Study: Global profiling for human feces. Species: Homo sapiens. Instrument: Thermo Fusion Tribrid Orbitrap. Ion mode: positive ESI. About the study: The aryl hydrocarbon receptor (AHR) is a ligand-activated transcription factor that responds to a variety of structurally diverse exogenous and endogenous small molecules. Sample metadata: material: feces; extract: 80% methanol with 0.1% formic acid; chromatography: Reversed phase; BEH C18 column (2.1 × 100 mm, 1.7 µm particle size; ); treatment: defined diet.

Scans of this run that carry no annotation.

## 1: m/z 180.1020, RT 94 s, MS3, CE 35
{"x": [178.271, 176.810, 148.184, 99.985, 91.430, 64.284], "abundance": [1.000, 0.374, 0.489, 0.371, 0.386, 0.316]}

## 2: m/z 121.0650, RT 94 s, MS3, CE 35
{"x": [95.050, 93.058, 91.055, 77.039, 65.478, 55.018], "abundance": [0.953, 0.394, 1.000, 0.681, 0.334, 0.405]}

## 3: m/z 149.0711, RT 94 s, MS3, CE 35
{"x": [120.069, 108.436, 62.018], "abundance": [1.000, 0.833, 0.714]}

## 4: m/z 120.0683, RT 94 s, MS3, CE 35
{"x": [120.069, 99.017], "abundance": [1.000, 0.481]}

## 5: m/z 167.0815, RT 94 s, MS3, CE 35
{"x": [160.023, 158.984, 137.289, 131.063, 126.340, 80.962, 62.069, 61.813, 58.869, 50.163], "abundance": [0.858, 0.837, 0.844, 0.822, 0.820, 0.824, 0.926, 0.870, 0.798, 1.000]}

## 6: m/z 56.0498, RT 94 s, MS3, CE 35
{"x": [56.050, 53.913, 50.686], "abundance": [1.000, 0.325, 0.315]}

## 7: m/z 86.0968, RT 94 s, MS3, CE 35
{"x": [56.059], "abundance": [1.000]}

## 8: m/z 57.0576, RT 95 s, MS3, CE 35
{"x": [57.057, 56.545, 56.050], "abundance": [0.394, 0.318, 1.000]}

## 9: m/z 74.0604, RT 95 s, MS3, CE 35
{"x": [74.060, 57.034, 56.050], "abundance": [0.174, 0.836, 1.000]}

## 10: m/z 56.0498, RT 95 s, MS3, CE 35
{"x": [56.050, 54.499, 53.360, 51.605, 50.916, 50.327], "abundance": [1.000, 0.490, 0.432, 0.394, 0.442, 0.425]}

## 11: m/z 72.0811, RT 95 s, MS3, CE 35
{"x": [57.058, 55.055], "abundance": [0.937, 1.000]}

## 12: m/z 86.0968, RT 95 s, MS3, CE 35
{"x": [86.097, 69.070, 64.227, 58.065, 57.058, 56.454, 56.050], "abundance": [0.435, 0.332, 0.042, 0.146, 1.000, 0.051, 0.320]}

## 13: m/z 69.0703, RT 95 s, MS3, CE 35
{"x": [60.053, 54.869, 53.039], "abundance": [0.693, 0.602, 1.000]}

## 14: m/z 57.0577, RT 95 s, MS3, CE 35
{"x": [56.050, 55.902], "abundance": [1.000, 0.491]}

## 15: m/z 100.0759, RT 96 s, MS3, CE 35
{"x": [100.076, 88.062, 82.065, 79.923, 56.050], "abundance": [1.000, 0.076, 0.065, 0.060, 0.472]}

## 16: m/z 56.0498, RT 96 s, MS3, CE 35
{"x": [56.050, 52.736, 50.420], "abundance": [1.000, 0.236, 0.186]}

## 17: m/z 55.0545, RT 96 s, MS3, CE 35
{"x": [54.689, 53.916, 53.601], "abundance": [0.819, 1.000, 0.834]}

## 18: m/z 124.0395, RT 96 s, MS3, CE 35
{"x": [124.039, 97.413, 96.045, 80.050, 78.034, 59.858, 53.039], "abundance": [1.000, 0.043, 0.134, 0.455, 0.322, 0.036, 0.041]}

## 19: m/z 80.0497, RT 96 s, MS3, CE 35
{"x": [80.050, 78.229, 78.034, 65.678, 53.039], "abundance": [1.000, 0.015, 0.018, 0.015, 0.175]}

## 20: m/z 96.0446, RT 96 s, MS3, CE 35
{"x": [96.045, 78.034, 68.050], "abundance": [1.000, 0.186, 0.131]}

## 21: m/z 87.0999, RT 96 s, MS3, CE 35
{"x": [70.150, 57.921, 55.421], "abundance": [1.000, 0.785, 0.864]}

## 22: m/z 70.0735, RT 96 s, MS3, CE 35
{"x": [62.054], "abundance": [1.000]}

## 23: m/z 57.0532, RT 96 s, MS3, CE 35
{"x": [55.631], "abundance": [1.000]}

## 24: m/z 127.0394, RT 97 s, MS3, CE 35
{"x": [127.039, 110.024, 109.029, 102.727, 84.045, 55.018, 53.039], "abundance": [1.000, 0.073, 0.075, 0.023, 0.034, 0.029, 0.126]}

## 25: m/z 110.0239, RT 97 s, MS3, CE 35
{"x": [94.099, 87.937, 83.286, 82.029, 74.434, 72.450, 71.894, 54.034, 53.039], "abundance": [0.046, 0.042, 0.044, 0.060, 0.047, 0.041, 0.041, 1.000, 0.141]}

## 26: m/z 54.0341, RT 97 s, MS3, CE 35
{"x": [54.034, 51.023], "abundance": [0.394, 1.000]}

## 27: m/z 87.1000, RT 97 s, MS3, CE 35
{"x": [87.100, 58.061, 57.058, 56.050], "abundance": [0.657, 1.000, 0.604, 0.540]}

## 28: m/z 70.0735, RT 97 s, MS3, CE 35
{"x": [66.979, 61.655, 59.610, 58.785, 58.353, 57.482, 56.915, 56.573, 55.559], "abundance": [0.645, 0.628, 1.000, 0.660, 0.682, 0.689, 0.608, 0.709, 0.674]}

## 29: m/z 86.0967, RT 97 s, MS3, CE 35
{"x": [68.799], "abundance": [1.000]}

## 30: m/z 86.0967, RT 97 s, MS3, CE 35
{"x": [86.096, 74.122, 69.070, 67.320, 65.450, 57.058, 56.050], "abundance": [0.229, 0.121, 0.417, 0.123, 0.111, 1.000, 0.558]}
